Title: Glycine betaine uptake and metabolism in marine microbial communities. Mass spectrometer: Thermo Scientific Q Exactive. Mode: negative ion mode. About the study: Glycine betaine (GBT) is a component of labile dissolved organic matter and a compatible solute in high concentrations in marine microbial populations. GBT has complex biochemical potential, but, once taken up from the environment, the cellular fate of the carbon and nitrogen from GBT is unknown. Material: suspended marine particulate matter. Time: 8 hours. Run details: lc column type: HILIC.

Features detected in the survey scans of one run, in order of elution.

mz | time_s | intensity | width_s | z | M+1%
60.9873 | 4 | 1.0e6 | 4 | - | -
61.9882 | 4 | 7.5e5 | 4 | - | -
171.1386 | 5 | 1.8e6 | 3 | - | -
157.1228 | 5 | 1.6e6 | 2 | - | -
96.9590 | 6 | 1.2e6 | 3 | - | -
63.9913 | 6 | 1.2e6 | 3 | - | -
99.9247 | 6 | 9.0e5 | 2 | - | -
107.0353 | 6 | 5.9e6 | 2 | - | -
122.0350 | 6 | 5.5e6 | 2 | - | -
107.0241 | 6 | 5.0e6 | 2 | - | -
98.0237 | 6 | 5.0e6 | 2 | - | -
93.0083 | 6 | 4.9e6 | 2 | - | -
95.0240 | 6 | 4.5e6 | 2 | - | -
134.0351 | 6 | 4.0e6 | 2 | - | -
65.9974 | 6 | 4.0e6 | 2 | - | -
82.0287 | 6 | 3.7e6 | 2 | - | -
108.0193 | 6 | 3.2e6 | 2 | - | -
145.0511 | 6 | 3.2e6 | 2 | - | -
136.0508 | 6 | 3.1e6 | 2 | - | -
111.0190 | 6 | 3.1e6 | 2 | - | -
148.0509 | 6 | 3.1e6 | 2 | - | -
131.0354 | 6 | 2.9e6 | 2 | - | -
96.0080 | 6 | 2.9e6 | 2 | - | -
99.0189 | 6 | 2.8e6 | 2 | - | -
81.0447 | 6 | 2.8e6 | 3 | - | -
82.0399 | 6 | 2.8e6 | 2 | - | -
110.0349 | 6 | 2.6e6 | 2 | - | -
124.0507 | 6 | 2.5e6 | 2 | - | -
125.0347 | 6 | 2.4e6 | 2 | - | -
90.0087 | 6 | 2.3e6 | 2 | - | -
132.0558 | 6 | 2.2e6 | 2 | - | -
72.9920 | 6 | 1.9e6 | 2 | - | -
121.0398 | 6 | 1.9e6 | 2 | - | -
105.0448 | 6 | 1.9e6 | 2 | - | -
137.0348 | 6 | 1.8e6 | 2 | - | -
121.0510 | 6 | 1.8e6 | 2 | - | -
85.0032 | 6 | 1.8e6 | 4 | - | -
69.0082 | 6 | 1.7e6 | 3 | - | -
120.0557 | 6 | 1.6e6 | 2 | - | -
119.0241 | 6 | 1.6e6 | 2 | - | -
130.0402 | 6 | 1.5e6 | 2 | - | -
123.0190 | 6 | 1.5e6 | 3 | - | -
133.0511 | 6 | 1.4e6 | 2 | - | -
163.0620 | 6 | 1.4e6 | 2 | - | -
74.0236 | 6 | 1.3e6 | 4 | - | -
123.0554 | 6 | 1.3e6 | 2 | - | -
118.0401 | 6 | 1.3e6 | 2 | - | -
120.0194 | 6 | 1.2e6 | 3 | - | -
84.0080 | 6 | 1.2e6 | 4 | - | -
152.0459 | 6 | 1.1e6 | 3 | - | -
149.0462 | 6 | 1.1e6 | 2 | - | -
94.0288 | 6 | 1.0e6 | 3 | - | -
114.0187 | 6 | 1.0e6 | 2 | - | -
116.0244 | 6 | 1.0e6 | 2 | - | -
150.0665 | 6 | 1.0e6 | 2 | - | -
110.0237 | 6 | 1.0e6 | 2 | - | -
161.0462 | 6 | 9.0e5 | 2 | - | -
164.0460 | 6 | 9.0e5 | 3 | - | -
175.0621 | 6 | 8.8e5 | 2 | - | -
111.0553 | 6 | 7.9e5 | 4 | - | -
100.0029 | 6 | 7.9e5 | 4 | - | -
157.0514 | 6 | 7.9e5 | 2 | - | -
146.0352 | 6 | 7.5e5 | 2 | - | -
72.0079 | 6 | 6.9e5 | 4 | - | -
84.0192 | 6 | 6.7e5 | 3 | - | -
162.0667 | 6 | 6.7e5 | 2 | - | -
135.0304 | 6 | 6.5e5 | 3 | - | -
139.0505 | 6 | 6.4e5 | 3 | - | -
114.9352 | 8 | 8.6e5 | 10 | - | -
60.0079 | 9 | 5.8e6 | 4 | - | -
75.0076 | 9 | 2.0e6 | 61 | - | -
60.9879 | 10 | 4.7e6 | 2 | - | -
60.9949 | 10 | 2.5e6 | 4 | - | -
61.0008 | 10 | 1.1e6 | 2 | - | -
60.9886 | 10 | 9.5e5 | 5 | - | -
60.9956 | 11 | 4.6e6 | 2 | - | -
60.9828 | 11 | 1.1e6 | 2 | - | -
60.9883 | 11 | 4.2e6 | 6 | - | -
60.9889 | 11 | 2.0e6 | 4 | - | -
60.9880 | 11 | 1.7e6 | 2 | - | -
61.0007 | 11 | 1.2e6 | 2 | - | -
60.9882 | 12 | 5.1e6 | 4 | - | -
60.9836 | 12 | 1.2e6 | 2 | - | -
60.9956 | 13 | 4.4e6 | 2 | - | -
60.9948 | 13 | 2.0e6 | 5 | - | -
82.0399 | 13 | 1.1e6 | 2 | - | -
61.0010 | 13 | 1.1e6 | 3 | - | -
92.0243 | 13 | 6.8e5 | 2 | - | -
107.0352 | 13 | 1.9e6 | 2 | - | -
132.0557 | 13 | 8.9e5 | 2 | - | -
114.9330 | 14 | 6.5e5 | 37 | - | -
117.9276 | 15 | 2.1e6 | 31 | - | -
83.0239 | 16 | 3.7e6 | 2 | - | -
107.0352 | 16 | 3.6e6 | 2 | - | -
109.0396 | 16 | 2.6e6 | 2 | - | -
82.0399 | 16 | 2.0e6 | 2 | - | -
65.0133 | 16 | 1.9e6 | 2 | - | -
91.0290 | 16 | 1.9e6 | 2 | - | -
132.0558 | 16 | 1.7e6 | 3 | - | -
92.0243 | 16 | 1.5e6 | 2 | - | -
